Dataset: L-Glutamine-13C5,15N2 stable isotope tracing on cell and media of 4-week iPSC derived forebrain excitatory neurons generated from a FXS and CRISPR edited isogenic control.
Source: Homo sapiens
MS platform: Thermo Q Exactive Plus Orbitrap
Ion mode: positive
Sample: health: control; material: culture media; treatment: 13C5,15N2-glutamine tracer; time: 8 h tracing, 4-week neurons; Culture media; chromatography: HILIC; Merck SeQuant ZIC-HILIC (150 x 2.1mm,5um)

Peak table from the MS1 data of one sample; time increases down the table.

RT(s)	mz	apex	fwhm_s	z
642	828.088	1.8e5	12	-
642	641.157	1.5e5	25	-
642	638.151	1.4e5	17	-
642	828.423	1.3e5	17	-
642	669.078	1.3e5	14	-
642	309.166	1.2e5	17	-
642	308.589	1.2e5	16	-
642	639.150	9.9e4	19	-
642	670.079	9.4e4	17	-
642	671.076	8.2e4	19	-
642	484.117	7.6e4	16	-
642	181.108	6.9e4	72	-
642	676.092	6.7e4	12	-
642	257.153	5.7e4	81	-
642	175.119	5.3e4	9	-
642	129.139	5.3e4	14	-
643	710.364	1.1e5	16	-
643	214.099	1.0e5	87	-
643	312.098	6.7e4	14	-
643	200.237	4.1e4	23	-
643	75.094	3.7e4	13	-
645	249.072	2.9e5	14	-
645	263.087	1.9e5	16	-
645	262.051	9.3e4	22	-
645	675.093	6.5e4	22	-
645	162.102	5.7e4	7	-
645	290.269	5.3e4	94	-
645	215.094	4.6e4	42	-
645	159.100	4.1e4	40	-
645	98.985	3.7e4	10	-
646	224.112	2.4e5	159	-
646	268.177	1.3e5	130	-
646	245.077	9.0e4	13	-
646	108.045	5.0e4	26	-
646	105.074	4.8e4	19	-
648	164.128	2.2e5	23	-
648	502.003	1.6e5	17	-
648	162.113	8.1e4	118	-
648	84.064	6.1e4	121	-
648	488.982	5.9e4	13	-
648	173.092	5.3e4	13	-
648	137.107	5.1e4	16	-
648	186.197	4.5e4	39	-
649	484.976	2.4e5	19	-
649	485.973	1.8e5	16	1
649	502.999	1.1e5	19	1
649	506.959	6.4e4	19	-
649	212.106	6.2e4	7	-
649	173.129	6.0e4	79	-
649	271.054	5.4e4	17	-
649	85.040	5.3e4	56	-
649	187.144	5.2e4	27	-
651	547.972	7.3e4	17	-
651	375.224	4.6e4	12	-
651	230.175	4.2e4	17	-
651	178.036	3.6e4	13	-
652	292.142	7.2e4	89	-
652	548.969	5.4e4	19	-
652	259.021	4.9e4	13	-
652	297.242	4.6e4	20	-
652	311.269	3.9e4	7	-
652	345.087	3.7e4	17	-
654	167.107	5.7e4	22	-
654	228.123	4.3e4	17	-
654	398.265	4.1e4	12	-
654	204.087	4.0e4	17	-
655	223.119	5.1e5	445	-
655	297.057	1.2e5	12	-
655	278.248	9.7e4	77	-
655	188.116	8.1e4	13	-
655	256.030	6.5e4	16	-
655	141.077	5.3e4	48	-
655	358.233	4.6e4	42	-
655	354.007	4.4e4	7	-
655	365.207	4.2e4	17	-
655	244.033	4.0e4	10	-
656	236.998	1.3e5	14	-
656	269.169	5.4e4	36	-
656	188.093	4.9e4	45	-
656	258.243	4.1e4	10	-
656	204.124	3.9e4	23	-
658	313.176	5.8e4	87	-
658	310.098	5.4e4	25	-
658	186.149	5.3e4	13	-
658	191.180	5.2e4	16	-
659	136.064	2.1e5	38	-
659	243.026	6.7e4	22	-
659	357.934	4.8e4	16	-
659	119.090	4.8e4	35	-
659	135.081	4.1e4	30	-
661	284.197	2.6e5	146	1
661	341.003	1.4e5	22	-
661	286.238	7.0e4	118	-
661	180.113	5.8e4	40	-
661	187.144	5.2e4	61	-
661	195.138	4.3e4	10	-
661	212.165	4.0e4	9	-
662	322.993	2.3e5	23	-
662	440.962	7.5e4	30	-
662	161.129	6.9e4	26	-
662	197.129	5.7e4	91	-
662	280.162	5.0e4	32	-
662	286.958	4.6e4	45	-
662	129.139	4.0e4	7	-
662	228.171	3.7e4	22	-
664	406.949	1.1e5	40	-
664	149.096	3.8e4	13	-
665	384.967	2.9e5	29	-
665	298.187	2.7e5	25	1
665	121.076	8.8e4	232	-
665	153.066	8.6e4	101	-
665	400.970	7.6e4	25	-
665	152.057	6.7e4	20	-
665	201.160	5.4e4	72	-
665	422.952	5.1e4	17	-
665	606.084	4.9e4	12	-
665	195.113	4.5e4	22	-
665	272.185	4.3e4	17	-
665	143.118	4.0e4	17	-
667	362.985	3.3e5	25	-
667	123.075	4.6e4	30	-
667	184.108	4.6e4	33	-
667	209.190	4.0e4	20	-
667	98.985	3.9e4	25	-
667	71.069	3.9e4	10	-
668	483.992	1.4e5	17	-
668	168.102	5.4e4	48	-
669	403.999	5.6e4	20	-
671	233.655	5.2e4	19	-
671	178.108	5.0e4	36	-
672	340.268	5.0e4	25	-
672	356.058	4.1e4	14	-
674	94.046	5.3e4	88	-
674	115.089	5.1e4	25	-
674	150.078	4.1e4	23	-
674	97.065	4.0e4	17	-
675	306.093	5.7e4	9	-
675	314.269	4.3e4	13	-
675	220.647	4.2e4	12	-
677	153.091	5.8e4	49	-
677	379.916	5.7e4	64	-
677	126.128	5.1e4	88	-
677	284.961	5.0e4	29	-
677	212.128	4.3e4	16	-
678	184.133	6.8e4	66	-
678	133.076	4.8e4	16	-
678	221.074	4.6e4	25	-
678	155.093	4.6e4	33	-
678	178.036	4.2e4	20	-
680	200.128	5.7e4	56	-
680	166.123	5.5e4	59	-
680	89.060	5.3e4	66	-
680	278.881	5.2e4	41	-
680	173.165	5.0e4	40	-
680	159.100	4.9e4	56	-
680	226.180	4.3e4	14	-
680	139.062	4.0e4	14	-
680	357.934	3.5e4	9	-
681	270.148	6.0e4	46	-
681	382.866	5.7e4	39	-
681	215.158	4.2e4	77	-
682	330.073	7.7e4	64	-
682	322.874	4.5e4	42	-
682	297.242	4.0e4	12	-
682	206.190	3.8e4	17	-
684	214.647	5.2e4	16	-
684	127.123	5.1e4	29	-
684	117.139	4.2e4	12	-
685	446.084	7.0e4	9	-
685	208.170	5.7e4	82	-
685	380.858	5.0e4	12	-
685	204.008	4.8e4	36	-
685	212.165	4.1e4	20	-
685	76.040	3.6e4	12	-
687	262.907	2.2e5	85	-
687	185.129	1.9e5	25	-
687	424.102	1.5e5	12	-
687	182.118	5.0e4	54	-
687	398.265	4.7e4	41	-
688	142.948	5.9e5	88	-
688	369.249	3.7e5	20	1
688	74.099	7.2e4	38	-
688	183.113	4.9e4	68	-
688	167.107	4.7e4	26	-
688	211.108	4.3e4	23	-
688	177.102	3.8e4	16	-
690	133.097	5.8e5	20	1
690	111.044	5.5e4	54	-
690	250.038	5.3e4	23	-
690	309.227	4.9e4	95	-
690	279.101	4.6e4	12	-
690	174.149	4.4e4	26	-
690	150.027	4.3e4	14	-
690	232.170	4.0e4	13	-
690	107.071	3.6e4	30	-
691	179.129	2.4e5	20	2
691	300.892	1.1e5	79	-
691	281.164	5.5e4	43	-
691	149.096	4.8e4	36	-
691	365.207	4.5e4	26	-
691	297.916	4.2e4	22	-
691	151.035	4.0e4	6	-
691	280.162	3.9e4	12	-
691	98.080	3.7e4	35	-
691	230.175	3.6e4	19	-
693	157.170	1.6e5	59	-
693	222.921	8.1e4	58	-
693	311.269	4.2e4	23	-
693	241.180	3.6e4	16	-
694	209.165	4.3e4	12	-
694	192.138	4.2e4	17	-
696	357.249	5.1e5	23	1
696	218.984	1.3e5	95	-
696	158.922	6.7e4	74	-
696	105.074	4.8e4	33	-
696	167.154	3.7e4	17	-
696	195.113	3.5e4	16	-
697	217.950	1.0e5	76	-
697	240.143	4.3e4	10	-
698	127.062	5.8e4	195	-
698	406.145	5.2e4	10	-
698	226.180	4.8e4	13	-
698	113.060	4.8e4	48	-
698	182.024	4.6e4	7	-
698	145.934	4.3e4	14	-
698	105.034	4.2e4	20	-
698	236.899	3.8e4	25	-
698	193.122	3.4e4	10	-
700	164.930	3.8e5	69	-
700	183.975	1.8e5	89	-
700	213.639	6.1e4	14	-
700	284.961	5.8e4	17	-
700	119.090	5.4e4	25	-
700	309.095	4.8e4	10	-
700	254.175	4.2e4	54	-
700	235.181	3.9e4	14	-
700	71.069	3.7e4	16	-
701	204.008	4.5e4	13	-
703	406.006	5.9e4	9	-
703	184.108	4.8e4	23	-
704	189.135	5.6e4	14	-
704	212.128	4.7e4	14	-
704	212.212	4.5e4	35	-
706	161.129	2.5e5	23	-
706	405.010	1.2e5	16	-
706	603.024	8.9e4	12	1
706	598.068	8.0e4	14	-
706	122.060	4.5e4	10	-
706	103.076	3.3e4	12	-
707	422.036	3.9e4	9	-
707	272.185	3.8e4	13	-
709	139.018	6.0e5	216	-
709	243.158	2.2e5	19	2
709	75.064	3.9e4	20	-
710	523.998	2.0e5	22	1
710	178.108	4.3e4	9	-
711	137.984	6.1e4	39	-
711	221.074	4.5e4	16	-
713	180.904	8.7e4	66	-
713	142.098	6.3e4	128	-
714	144.102	2.1e5	39	-
714	340.884	6.8e4	52	-
714	192.138	4.7e4	22	-
716	186.912	9.4e4	38	-
716	242.999	8.9e4	69	-
716	206.190	5.0e4	26	-
716	168.102	4.8e4	32	-
716	173.165	4.5e4	10	-
716	177.077	3.9e4	9	-
716	234.149	3.5e4	14	-
717	177.113	7.9e4	21	-
717	164.107	6.6e4	56	-
717	161.082	6.3e4	23	-
717	223.169	6.1e4	110	-
719	203.007	3.5e5	96	-
719	152.057	7.6e4	42	-
719	94.046	5.6e4	37	-
719	117.091	4.9e4	20	-
720	96.081	6.6e5	197	1
720	284.889	1.0e5	26	-
720	140.126	8.3e4	117	-
720	75.094	7.8e4	62	-
720	239.932	6.5e4	30	-
720	83.050	6.3e4	24	-
720	600.283	5.8e4	52	-
720	261.192	5.8e4	7	-
721	144.927	1.8e5	56	-
721	122.007	1.5e5	46	-
721	177.102	1.2e5	47	-
721	85.040	8.9e4	162	-
721	84.064	8.2e4	9	-
721	186.961	8.0e4	105	-
721	279.101	6.7e4	37	-
721	278.881	5.4e4	9	-
723	220.925	2.4e5	78	-
723	223.955	2.0e5	56	-
723	120.973	9.9e4	34	-
723	137.090	9.9e4	27	-
723	186.197	7.1e4	168	-
723	221.017	5.2e4	17	-
723	76.040	5.0e4	20	-
724	137.060	4.8e5	17	-
724	124.041	1.8e5	125	-
724	186.124	9.2e4	76	-
724	201.160	6.9e4	11	-
724	173.092	6.5e4	65	-
724	205.086	6.2e4	16	-
724	175.144	5.2e4	11	-
726	160.076	5.0e5	47	1
726	137.086	3.2e5	19	-
726	137.122	3.1e5	24	-
726	93.057	2.1e5	10	-
726	137.052	2.0e5	10	-
726	186.944	1.1e5	23	-
726	242.907	8.9e4	45	-
726	222.110	8.1e4	20	-
726	186.113	6.8e4	124	-
726	126.077	5.5e4	30	-
726	204.923	5.1e4	23	-
727	131.086	2.3e5	242	-
727	101.035	8.2e4	27	-
727	112.040	7.6e4	82	-
727	198.128	6.7e4	124	-
727	92.050	5.9e4	19	-
729	128.954	5.4e5	59	-
729	201.973	2.0e5	63	-
729	108.045	1.1e5	13	-
729	303.921	8.6e4	62	-
729	159.077	7.6e4	91	-
729	244.033	7.4e4	71	-
729	188.129	6.5e4	60	-
729	196.108	6.2e4	10	-
730	106.029	8.4e4	11	-
730	205.004	8.2e4	43	-
730	195.138	8.1e4	29	-
730	167.118	7.3e4	11	-
730	113.046	7.3e4	31	-
730	237.164	7.0e4	99	-
730	75.064	6.5e4	23	-
730	88.096	6.2e4	115	-
730	93.045	5.1e4	11	-
730	97.065	4.1e4	16	-
731	137.064	7.2e5	17	-
731	137.055	3.8e5	20	-
731	137.020	2.8e5	20	-
731	137.088	2.7e5	11	-
731	137.124	1.9e5	19	-
731	119.061	1.0e5	27	-
731	91.095	7.1e4	160	-
731	79.042	7.0e4	27	-
731	200.128	6.8e4	52	-
731	82.014	6.5e4	43	-
733	165.068	1.3e5	235	-
733	347.142	1.2e5	13	-
733	129.055	7.2e4	24	-
733	192.175	7.2e4	16	-
733	178.086	6.0e4	14	-
734	133.076	1.5e5	26	-
734	111.090	6.7e4	10	-
734	137.984	6.2e4	9	-
734	172.112	5.6e4	13	-
736	94.066	6.3e5	10	-
736	84.081	6.0e5	7	-
736	124.041	2.0e5	16	-
736	234.134	1.5e5	17	-
736	198.113	1.4e5	26	-
736	487.213	1.3e5	16	-
736	255.097	9.8e4	33	-
736	122.060	9.4e4	23	-
736	162.102	5.9e4	13	-
736	167.154	5.0e4	7	-
737	325.160	4.5e5	20	-
737	233.149	3.5e5	20	-
737	137.053	2.0e5	10	-
737	216.123	9.6e4	40	-
737	150.091	6.8e4	26	-
737	326.280	5.7e4	53	-
737	116.082	5.3e4	11	-
737	311.269	5.3e4	27	-
739	150.055	6.9e4	30	-
739	99.075	5.3e4	24	-
740	464.004	7.7e4	10	-
740	303.202	7.7e4	13	-
740	84.064	7.6e4	100	-
740	94.046	6.4e4	44	-
740	290.269	6.3e4	44	-
740	209.165	5.4e4	10	-
740	143.118	5.3e4	30	-
740	164.070	5.2e4	21	-
740	309.227	4.8e4	17	-
741	388.022	1.3e5	24	-
743	247.184	7.6e5	21	-
743	366.041	6.0e5	23	1
743	428.275	2.0e5	251	-
743	407.055	1.0e5	21	-
743	240.050	8.5e4	17	-
743	388.181	5.9e4	23	-
743	159.100	5.7e4	26	-
744	194.045	2.2e5	13	-
744	385.073	2.0e5	19	-
